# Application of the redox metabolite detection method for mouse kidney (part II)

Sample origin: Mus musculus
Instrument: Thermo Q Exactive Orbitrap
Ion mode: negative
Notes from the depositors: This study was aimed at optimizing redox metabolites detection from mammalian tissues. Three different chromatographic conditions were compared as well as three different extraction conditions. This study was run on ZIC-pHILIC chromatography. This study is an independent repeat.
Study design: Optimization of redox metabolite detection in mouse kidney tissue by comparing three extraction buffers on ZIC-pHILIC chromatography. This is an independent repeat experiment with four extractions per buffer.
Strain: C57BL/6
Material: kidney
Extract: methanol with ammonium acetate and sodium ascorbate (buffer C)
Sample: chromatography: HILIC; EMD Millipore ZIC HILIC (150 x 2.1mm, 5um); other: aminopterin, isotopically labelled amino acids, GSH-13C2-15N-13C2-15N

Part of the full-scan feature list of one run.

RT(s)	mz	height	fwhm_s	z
473	168.018	1.3e5	10	-
473	272.054	1.2e5	12	-
473	365.084	1.1e5	15	-
473	351.044	9.2e4	6	-
473	247.007	8.9e4	16	-
473	372.079	8.8e4	17	-
473	173.082	8.2e4	9	-
474	337.058	6.2e5	15	1
474	222.980	1.8e5	12	-
474	516.157	1.8e5	16	1
474	649.269	1.2e5	10	-
474	486.183	7.9e4	10	-
474	374.113	7.6e4	4	-
474	360.107	7.6e4	7	-
476	329.073	3.1e5	12	-
476	163.034	2.9e5	24	-
476	255.032	2.0e5	9	-
476	93.035	1.9e5	120	-
476	288.145	1.8e5	14	1
476	163.049	1.4e5	10	-
476	133.087	1.3e5	6	-
476	330.131	8.0e4	4	-
477	163.032	7.5e5	12	-
477	73.029	6.2e5	26	-
477	299.062	6.2e5	12	-
477	160.098	4.1e5	18	-
477	105.008	2.3e5	18	-
477	489.166	1.2e5	14	-
477	244.023	1.2e5	7	-
477	178.108	1.0e5	9	-
477	242.115	9.5e4	4	-
477	382.088	7.8e4	4	-
479	220.983	5.3e5	21	-
479	201.052	3.7e5	18	-
479	196.984	2.2e5	61	-
479	262.129	1.9e5	9	-
479	102.028	1.9e5	16	-
479	228.009	1.5e5	21	-
479	211.001	9.7e4	6	-
479	263.058	8.9e4	8	-
479	134.895	7.7e4	9	-
479	333.069	7.3e4	10	-
480	341.019	2.5e5	15	1
480	460.167	1.1e5	9	1
480	403.556	7.5e5	12	2
480	254.698	6.5e5	13	-
480	208.986	6.1e5	29	-
480	158.119	3.9e5	15	-
480	808.123	3.8e5	13	-
480	220.119	2.0e5	16	-
480	134.865	2.0e5	38	-
480	303.058	1.6e5	9	-
480	344.036	1.3e5	6	-
480	352.125	1.2e5	16	-
480	257.114	1.2e5	6	-
480	249.025	9.8e4	10	-
480	250.145	8.6e4	7	-
480	432.082	8.1e4	7	-
480	425.077	7.6e4	7	-
480	300.065	7.5e4	7	-
480	372.079	7.5e4	4	-
481	71.014	4.4e5	65	-
481	135.024	4.4e5	6	-
481	197.808	2.9e5	21	-
481	157.012	2.4e5	18	-
481	337.019	9.6e4	7	-
481	404.557	8.5e4	9	-
481	357.180	7.8e4	12	-
481	362.987	7.4e4	4	-
483	325.042	1.1e5	9	-
483	419.092	8.3e4	10	-
483	321.044	5.3e5	9	-
483	296.135	4.1e5	11	1
483	132.868	3.7e5	37	-
483	226.012	3.7e5	29	-
483	271.067	2.9e5	12	-
483	210.983	2.4e5	28	-
483	301.104	1.8e5	28	-
483	287.125	1.7e5	12	1
483	74.962	1.4e5	22	-
483	215.033	1.4e5	19	-
483	317.032	1.3e5	11	-
483	102.056	1.3e5	10	-
483	238.007	9.4e4	7	-
483	357.068	9.1e4	10	-
483	431.031	7.5e4	4	-
483	294.083	7.1e4	4	-
484	343.052	7.6e5	12	1
484	75.009	5.8e5	21	-
484	308.067	2.3e5	10	-
484	368.158	2.2e5	14	-
484	195.811	1.9e5	19	-
484	99.045	1.6e5	15	-
484	94.925	1.1e5	10	-
484	254.033	9.8e4	4	-
484	371.092	8.3e4	13	-
484	326.188	7.4e4	3	-
484	244.130	7.4e4	4	-
486	145.008	6.4e5	13	-
486	311.062	3.8e5	11	-
486	245.114	3.7e5	15	1
486	192.988	3.6e5	15	-
486	320.092	2.5e5	13	-
486	239.004	2.4e5	15	-
486	293.049	1.6e5	12	-
486	92.928	1.4e5	18	-
486	331.028	1.4e5	8	-
486	211.909	1.3e5	13	-
486	276.018	9.4e4	9	-
486	378.098	9.4e4	4	-
486	224.083	8.2e4	6	-
486	377.124	8.2e4	10	-
486	229.000	7.9e4	4	-
486	246.020	7.2e4	4	-
487	135.036	4.9e5	9	-
487	313.023	1.8e5	11	-
487	116.983	1.3e5	6	-
487	332.147	1.3e5	9	-
487	325.071	1.2e5	11	-
487	345.068	1.1e5	10	-
487	213.905	9.4e4	9	-
489	182.988	6.3e5	16	-
489	341.147	5.9e5	17	1
489	315.057	4.7e5	12	1
489	216.993	3.1e5	13	-
489	296.952	2.3e5	14	-
489	297.047	1.5e5	21	-
489	102.056	1.4e5	13	-
489	352.069	1.2e5	4	-
489	332.126	1.1e5	4	-
489	122.025	7.7e4	9	-
489	393.091	7.5e4	4	-
490	120.012	4.4e5	24	-
490	323.043	2.2e5	10	-
490	202.943	1.9e5	13	-
490	193.943	1.4e5	15	-
490	288.041	1.4e5	14	-
490	298.948	1.4e5	6	-
490	353.054	1.3e5	31	-
490	259.130	1.2e5	13	-
490	136.863	9.1e4	18	-
490	358.016	7.1e4	4	-
491	303.034	1.6e5	15	1
492	312.168	1.9e5	14	1
492	386.140	1.5e5	9	-
492	391.065	1.3e5	9	-
492	355.125	9.3e4	6	-
492	334.059	8.8e4	6	-
492	322.047	7.9e4	13	-
492	316.068	7.6e4	12	-
493	160.025	1.7e5	27	-
493	202.973	1.6e5	16	-
493	125.900	1.4e5	24	-
493	116.007	1.3e5	13	-
493	154.999	1.0e5	16	-
493	225.099	8.9e4	9	-
493	253.093	7.5e4	15	-
493	235.121	7.3e4	9	-
493	365.036	7.3e4	4	-
493	127.897	7.1e4	13	-
495	123.902	4.0e5	69	-
495	371.047	2.8e5	25	-
495	594.063	2.5e5	12	-
495	80.965	2.0e5	167	-
495	217.048	2.0e5	27	-
495	222.992	1.9e5	19	-
495	325.095	1.9e5	12	-
495	305.015	1.1e5	7	-
495	257.078	9.3e4	6	-
495	405.029	9.3e4	10	-
495	158.994	8.9e4	18	-
495	348.124	8.4e4	10	-
495	307.061	8.3e4	4	-
495	324.099	7.6e4	8	-
496	145.008	5.3e5	9	-
496	88.040	2.3e5	21	-
496	145.061	1.1e5	12	-
496	158.127	1.0e5	37	-
496	391.032	8.5e4	9	-
497	437.026	3.3e5	13	1
498	134.047	3.9e5	15	-
498	145.007	3.0e5	6	-
498	307.031	1.7e5	15	1
498	341.093	1.4e5	9	-
498	313.018	1.3e5	9	-
498	198.986	1.2e5	10	-
498	286.539	1.1e5	6	-
498	373.127	9.6e4	7	-
499	359.024	8.5e4	15	1
499	274.130	2.6e5	12	-
499	273.109	2.3e5	13	-
499	125.900	1.8e5	7	-
499	345.024	1.5e5	7	-
499	205.160	1.4e5	44	-
499	163.062	1.1e5	36	-
499	162.013	9.9e4	6	-
499	239.017	8.0e4	5	-
499	220.147	7.9e4	3	-
499	289.020	7.3e4	4	-
501	199.001	6.5e5	15	-
501	166.975	3.0e5	12	-
501	381.085	2.5e5	14	-
501	348.088	1.1e5	10	-
501	185.155	1.0e5	30	-
501	358.040	9.2e4	7	-
501	359.158	7.1e4	19	-
502	303.120	1.1e5	12	-
502	372.124	4.0e5	12	-
502	315.396	2.0e5	10	3
502	191.039	1.7e5	31	-
502	208.010	1.7e5	15	-
502	336.058	1.6e5	13	-
502	203.054	1.6e5	15	-
502	116.072	1.2e5	18	-
502	330.061	8.3e4	6	-
504	335.026	1.0e5	9	-
504	289.124	7.4e4	9	-
504	260.114	7.1e4	7	-
505	319.031	5.2e5	19	1
505	172.958	2.6e5	34	-
505	152.981	2.2e5	31	-
505	125.900	1.8e5	15	-
505	198.954	7.8e4	12	-
505	246.026	7.3e4	14	-
506	288.120	5.0e5	13	-
507	320.092	2.2e5	15	1
507	122.968	1.6e5	19	-
507	289.141	1.3e5	15	-
507	114.020	1.1e5	34	-
507	94.993	8.7e4	21	-
507	473.598	8.7e4	10	-
507	112.040	8.4e4	22	-
507	144.111	7.2e4	13	-
508	335.043	2.5e5	3	-
508	352.053	1.4e5	21	-
508	290.088	1.3e5	13	-
508	320.063	8.9e4	14	-
508	267.066	8.7e4	25	-
508	194.991	8.1e4	15	-
509	305.052	4.5e5	15	1
510	254.015	6.7e5	22	-
510	142.999	5.2e5	15	-
510	250.039	3.8e5	18	1
510	376.137	2.7e5	15	1
510	369.121	1.8e5	9	1
510	236.005	1.5e5	8	-
510	144.976	1.5e5	40	-
510	325.071	1.2e5	9	-
510	229.997	9.8e4	9	-
510	100.004	8.0e4	16	-
510	200.020	7.3e4	21	-
510	172.073	7.2e4	19	-
510	306.065	7.2e4	6	-
510	373.063	7.1e4	11	-
511	133.014	3.4e5	83	-
511	284.125	2.8e5	21	1
511	264.018	1.7e5	21	-
511	431.105	8.5e4	16	-
511	359.194	7.5e4	12	-
511	154.015	7.5e4	21	-
511	98.025	7.1e4	27	-
513	198.088	1.6e5	13	-
513	176.056	1.2e5	15	-
513	431.142	8.0e4	10	-
513	134.047	7.9e4	7	-
513	368.158	7.6e4	12	-
514	83.014	3.4e5	9	-
514	347.026	2.5e5	22	-
514	419.179	1.6e5	10	1
514	249.025	1.4e5	23	-
514	159.066	1.1e5	27	-
514	210.034	1.0e5	21	-
514	195.041	1.0e5	6	-
514	141.980	9.3e4	18	-
514	138.020	8.8e4	19	-
514	323.063	8.0e4	12	-
514	99.045	7.6e4	18	-
516	127.999	3.2e5	41	-
516	226.039	1.7e5	22	-
516	201.052	1.6e5	19	-
516	294.993	1.2e5	19	-
516	149.034	8.7e4	22	-
516	275.054	8.6e4	7	-
516	293.052	8.5e4	12	-
516	135.045	8.2e4	16	-
516	354.077	7.6e4	9	-
517	203.104	4.0e5	15	-
517	370.100	1.3e5	14	-
517	205.052	1.1e5	12	-
517	361.007	8.7e4	21	-
517	131.024	8.3e4	19	-
517	110.025	7.9e4	24	-
518	322.083	1.2e5	12	-
519	308.099	7.1e5	13	-
519	323.079	4.7e5	18	-
519	228.000	3.1e5	18	-
519	146.046	2.5e5	16	-
519	333.064	1.3e5	23	-
519	277.057	1.0e5	7	-
519	239.077	1.0e5	6	-
519	237.099	9.2e4	6	-
519	171.066	8.2e4	30	-
520	189.088	5.7e5	15	-
520	153.017	3.5e5	22	-
520	83.014	3.5e5	6	-
520	351.074	2.7e5	19	-
520	213.002	1.6e5	27	-
520	394.080	1.5e5	16	-
520	265.148	1.2e5	29	1
520	125.900	9.8e4	6	-
520	315.094	9.0e4	15	-
520	182.964	8.2e4	19	-
520	164.980	7.4e4	9	-
520	475.057	7.3e4	10	-
521	117.019	6.0e5	78	-
521	141.017	4.9e5	21	-
521	353.073	4.5e5	18	-
521	242.052	2.9e5	14	-
521	311.062	2.0e5	14	3
521	380.047	1.9e5	22	1
521	191.067	1.6e5	16	-
521	203.020	1.2e5	16	-
521	239.060	9.1e4	4	-
521	309.102	9.0e4	13	-
521	74.025	8.5e4	9	-
521	187.061	8.3e4	9	-
521	345.068	7.5e4	7	-
521	381.102	7.3e4	6	-
523	387.078	7.3e5	14	1
523	352.094	7.0e5	10	-
523	283.030	6.9e5	15	-
523	382.104	6.3e5	11	-
523	357.068	6.0e5	12	1
523	547.168	4.2e5	11	1
523	333.047	3.5e5	11	-
523	401.058	3.4e5	27	-
523	310.078	3.1e5	13	-
523	216.036	2.9e5	18	-
523	463.093	2.4e5	13	1
523	435.079	2.3e5	11	-
523	193.072	2.3e5	19	-
523	103.999	2.3e5	43	-
523	177.041	2.2e5	13	-
523	176.044	2.0e5	12	-
523	282.034	1.8e5	10	-
523	299.025	1.7e5	12	-
523	292.067	1.5e5	12	-
523	205.052	1.4e5	7	-
523	399.096	1.4e5	9	-
523	546.172	1.4e5	10	-
523	277.033	1.3e5	10	-
523	187.022	1.3e5	13	-
523	123.061	1.1e5	12	-
523	269.014	1.1e5	13	-
523	112.012	1.1e5	15	-
523	375.078	1.1e5	16	-
523	234.062	1.0e5	14	-
523	346.090	9.2e4	10	-
523	611.612	8.7e4	7	-
523	384.078	8.5e4	12	-
523	303.125	8.1e4	4	-
523	98.025	8.0e4	7	-
523	462.097	7.5e4	6	-
523	461.131	7.2e4	7	-
524	219.070	5.0e5	15	2
524	334.126	4.3e5	9	1
524	318.131	4.1e5	12	1
524	125.024	2.0e5	19	-
524	378.085	1.8e5	15	-
524	339.074	1.6e5	12	-
524	396.096	1.6e5	14	1
524	181.029	1.5e5	7	-
524	343.089	1.5e5	4	-
524	122.003	1.3e5	7	-
524	300.120	1.0e5	11	-
524	686.103	1.0e5	10	-
524	156.982	1.0e5	10	-
524	398.058	9.5e4	11	-
524	349.144	9.3e4	9	-
524	193.035	9.1e4	12	-
524	200.054	9.1e4	12	-
524	105.936	8.9e4	7	-
524	250.145	7.9e4	13	-
524	381.032	7.8e4	25	-
524	233.067	7.7e4	9	-
526	245.012	5.7e5	12	1
526	148.033	4.4e5	31	-
526	369.085	2.2e5	10	1
526	406.737	2.1e5	12	3
526	395.064	1.7e5	10	-
526	265.056	1.3e5	6	-
526	386.159	1.2e5	3	-
526	559.133	1.0e5	12	-
526	440.051	1.0e5	8	1
526	396.084	1.0e5	11	-
526	305.064	9.3e4	12	-
526	188.020	9.0e4	24	-
526	248.023	8.8e4	6	-
526	273.007	8.4e4	9	-
526	355.095	8.1e4	9	-
